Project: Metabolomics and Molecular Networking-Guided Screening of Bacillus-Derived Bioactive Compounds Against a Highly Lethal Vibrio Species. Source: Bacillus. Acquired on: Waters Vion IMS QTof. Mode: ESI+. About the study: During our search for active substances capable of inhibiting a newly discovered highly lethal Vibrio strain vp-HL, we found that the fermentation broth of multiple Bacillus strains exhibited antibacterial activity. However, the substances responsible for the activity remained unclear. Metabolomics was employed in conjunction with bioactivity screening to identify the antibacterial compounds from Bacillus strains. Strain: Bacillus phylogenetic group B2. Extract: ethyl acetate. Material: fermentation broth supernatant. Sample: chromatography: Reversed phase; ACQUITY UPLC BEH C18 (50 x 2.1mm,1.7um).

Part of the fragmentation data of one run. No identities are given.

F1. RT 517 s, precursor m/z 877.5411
640.416 (19), 702.392 (10), 741.472 (14), 826.562 (100), 875.463 (55), 875.807 (70), 875.988 (27), 877.540 (16)

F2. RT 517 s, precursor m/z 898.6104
875.463 (4), 875.807 (5), 876.539 (100), 878.544 (6)

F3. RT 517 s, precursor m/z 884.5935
875.807 (5), 876.539 (100), 878.544 (6)

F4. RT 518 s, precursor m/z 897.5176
875.807 (5), 876.539 (100), 891.510 (6)

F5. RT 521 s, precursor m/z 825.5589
186.150 (100), 215.147 (28), 315.201 (52), 329.215 (12), 414.253 (11), 429.280 (14), 445.291 (8), 481.329 (6), 528.336 (75), 596.420 (7), 622.406 (24), 627.385 (18), 680.401 (11), 714.480 (20), 722.461 (26), 790.466 (6), 803.481 (30), 811.442 (10)

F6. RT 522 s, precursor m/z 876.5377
168.137 (10), 489.254 (8), 512.372 (15), 523.245 (5), 696.373 (16), 722.461 (31), 742.479 (31), 756.491 (4), 790.462 (8), 791.469 (4), 801.456 (3), 803.481 (35), 808.551 (68), 825.508 (8), 827.565 (100), 853.538 (7), 855.562 (15), 874.958 (3)

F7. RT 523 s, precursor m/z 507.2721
507.271 (100)

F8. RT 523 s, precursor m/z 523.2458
507.271 (100), 509.316 (5), 523.246 (3)

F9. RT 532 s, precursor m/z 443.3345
443.335 (100)

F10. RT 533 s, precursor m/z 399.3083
399.284 (100)

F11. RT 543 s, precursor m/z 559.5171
254.248 (100), 281.297 (96)

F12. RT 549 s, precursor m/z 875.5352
527.300 (30), 612.422 (100), 679.419 (88), 695.395 (40), 826.562 (47)

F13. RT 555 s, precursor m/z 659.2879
613.565 (8), 637.307 (14), 659.288 (100)

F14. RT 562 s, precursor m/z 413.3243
261.132 (3), 301.142 (3), 325.212 (5), 413.326 (100)

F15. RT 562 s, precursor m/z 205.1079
184.889 (100)

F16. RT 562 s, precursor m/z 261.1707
184.889 (100)

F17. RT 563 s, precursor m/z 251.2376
184.889 (100)

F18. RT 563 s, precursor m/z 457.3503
413.267 (100)

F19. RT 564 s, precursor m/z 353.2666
295.196 (100), 296.186 (24)

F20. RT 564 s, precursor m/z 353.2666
172.133 (5), 214.145 (46), 226.953 (7), 295.196 (4), 308.295 (2), 309.326 (2), 328.214 (15), 337.237 (3), 353.267 (100)

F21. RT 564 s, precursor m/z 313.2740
295.196 (100), 296.186 (24)

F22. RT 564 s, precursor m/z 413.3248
295.196 (100), 296.186 (24), 336.926 (10), 369.303 (17)

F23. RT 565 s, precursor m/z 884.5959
598.407 (4), 811.544 (8), 861.521 (100)

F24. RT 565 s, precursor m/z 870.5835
598.407 (4), 811.544 (8), 861.521 (100)

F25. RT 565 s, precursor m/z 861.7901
353.267 (16), 385.270 (29), 527.333 (8), 598.407 (46), 612.423 (16), 626.401 (11), 698.460 (8), 726.455 (20), 740.471 (14), 793.532 (19), 811.544 (100), 839.540 (19), 861.791 (19)

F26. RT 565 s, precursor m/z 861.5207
527.333 (1), 598.407 (4), 612.423 (1), 626.401 (1), 698.460 (1), 726.455 (2), 740.471 (1), 793.532 (2), 811.544 (8), 839.540 (2), 861.521 (100)

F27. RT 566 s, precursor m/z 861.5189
385.270 (2), 527.333 (1), 598.407 (4), 612.423 (1), 626.401 (1), 698.460 (1), 726.455 (2), 740.471 (1), 793.532 (2), 811.544 (8), 839.540 (2), 861.521 (100)

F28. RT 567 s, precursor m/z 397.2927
158.964 (100), 343.224 (60), 388.854 (61)

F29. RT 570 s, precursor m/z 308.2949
184.890 (100)

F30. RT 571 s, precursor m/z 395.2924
184.890 (100), 346.788 (27)

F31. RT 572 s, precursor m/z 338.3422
158.965 (100)

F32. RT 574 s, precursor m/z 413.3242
200.954 (11), 362.927 (9), 388.852 (3), 413.324 (100)

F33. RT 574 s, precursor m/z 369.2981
184.890 (73), 369.300 (100)

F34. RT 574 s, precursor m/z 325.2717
184.890 (100)

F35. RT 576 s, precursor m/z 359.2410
184.890 (100)

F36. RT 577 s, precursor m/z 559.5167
254.250 (34), 268.265 (28), 281.296 (50), 444.315 (22), 455.344 (19), 495.571 (100), 508.543 (41), 557.504 (16)

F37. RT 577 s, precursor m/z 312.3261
200.953 (34), 252.876 (42), 312.327 (100)

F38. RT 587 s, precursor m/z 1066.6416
455.287 (3), 671.436 (4), 685.450 (43), 1004.669 (7), 1022.677 (40), 1030.643 (5), 1044.658 (100), 1066.641 (20)

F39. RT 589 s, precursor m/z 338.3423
158.965 (81), 200.953 (100)

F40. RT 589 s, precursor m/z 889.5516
626.439 (1), 754.488 (3), 821.564 (2), 839.575 (7), 867.571 (1), 889.553 (100)

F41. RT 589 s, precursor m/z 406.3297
200.953 (29), 226.953 (100), 336.930 (13)

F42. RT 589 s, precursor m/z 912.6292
754.488 (3), 839.575 (7), 889.553 (100)

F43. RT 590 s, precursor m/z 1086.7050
951.642 (3), 1046.666 (7), 1050.707 (27), 1064.723 (47), 1072.689 (65), 1086.705 (100)

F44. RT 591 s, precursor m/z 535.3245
226.952 (100), 259.171 (5), 294.939 (4), 310.928 (6), 336.928 (11), 352.902 (8), 423.263 (4), 430.915 (24), 472.904 (9), 479.261 (8), 481.304 (6), 503.458 (12), 509.326 (6), 509.350 (7), 511.302 (6), 513.389 (8), 527.404 (7), 535.323 (73)

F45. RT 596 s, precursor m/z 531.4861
242.926 (4), 256.265 (65), 281.296 (8), 283.263 (100), 311.296 (12), 341.019 (3), 355.070 (5), 401.265 (10), 417.244 (7), 429.295 (35), 441.297 (5), 491.132 (6), 498.900 (6), 512.506 (50), 523.228 (6), 531.479 (9)

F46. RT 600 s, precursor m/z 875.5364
513.352 (1), 612.423 (7), 740.471 (2), 741.476 (1), 807.548 (2), 825.560 (6), 875.537 (100)

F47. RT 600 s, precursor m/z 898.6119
612.423 (7), 825.560 (6), 875.537 (100)

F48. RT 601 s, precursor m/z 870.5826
214.145 (24), 314.197 (29), 315.200 (6), 399.286 (91), 428.283 (10), 513.352 (11), 523.338 (9), 527.334 (20), 594.412 (18), 612.423 (100), 640.417 (35), 655.431 (9), 712.477 (9), 712.479 (5), 741.476 (15), 807.548 (27), 825.560 (95), 854.557 (7)

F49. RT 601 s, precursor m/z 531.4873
233.152 (36), 253.268 (46), 281.049 (33), 362.927 (49), 371.244 (35), 430.915 (91), 472.341 (79), 475.289 (53), 479.268 (21), 479.310 (50), 487.323 (47), 495.572 (58), 503.297 (34), 505.358 (22), 519.265 (100)

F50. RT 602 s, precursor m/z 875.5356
214.145 (12), 314.197 (14), 328.213 (15), 399.286 (46), 413.301 (23), 441.297 (14), 527.334 (10), 541.349 (39), 612.423 (50), 626.438 (36), 640.417 (17), 726.492 (15), 754.486 (52), 807.548 (13), 821.565 (22), 839.576 (100), 867.570 (29), 875.536 (20)

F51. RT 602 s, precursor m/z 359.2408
226.952 (100)

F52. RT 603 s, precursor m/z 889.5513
413.301 (2), 441.297 (1), 541.349 (3), 626.438 (2), 640.417 (1), 654.433 (1), 726.492 (1), 754.486 (3), 768.501 (1), 821.565 (1), 839.576 (7), 867.570 (2), 875.536 (1), 889.553 (100)

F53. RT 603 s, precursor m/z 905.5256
399.286 (3), 754.486 (3), 839.576 (7), 889.553 (100)

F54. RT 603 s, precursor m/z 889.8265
413.301 (23), 541.349 (39), 626.438 (36), 640.417 (17), 654.433 (11), 754.486 (52), 768.501 (8), 821.565 (22), 839.576 (100), 867.570 (29), 875.536 (20), 889.827 (21)

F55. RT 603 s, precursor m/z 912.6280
754.486 (3), 839.576 (7), 889.553 (100)

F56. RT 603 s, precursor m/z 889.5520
413.301 (2), 541.349 (3), 626.438 (2), 640.417 (1), 654.433 (1), 754.486 (3), 768.501 (1), 821.565 (1), 839.576 (7), 867.570 (2), 875.536 (1), 889.553 (100)

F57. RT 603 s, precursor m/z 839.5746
186.149 (11), 214.145 (12), 314.197 (14), 328.213 (15), 381.277 (7), 395.291 (5), 399.286 (46), 413.301 (23), 441.297 (14), 541.349 (39), 608.429 (7), 626.438 (36), 654.433 (11), 726.492 (15), 754.486 (52), 768.501 (8), 821.565 (22), 839.576 (100)

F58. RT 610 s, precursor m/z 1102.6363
1036.691 (46), 1058.673 (100), 1102.637 (13)

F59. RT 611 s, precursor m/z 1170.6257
1018.680 (9), 1036.691 (46), 1058.673 (100), 1080.654 (19), 1102.637 (13), 1124.616 (3)

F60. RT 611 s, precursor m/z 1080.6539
667.440 (4), 685.450 (22), 1018.680 (9), 1036.691 (46), 1044.657 (6), 1058.673 (100), 1080.654 (19)

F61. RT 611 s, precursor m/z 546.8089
184.889 (100), 439.219 (63), 497.229 (80), 511.207 (24), 534.317 (29)

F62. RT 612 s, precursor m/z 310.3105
184.890 (100)

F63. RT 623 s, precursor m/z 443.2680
323.226 (100), 344.877 (4)
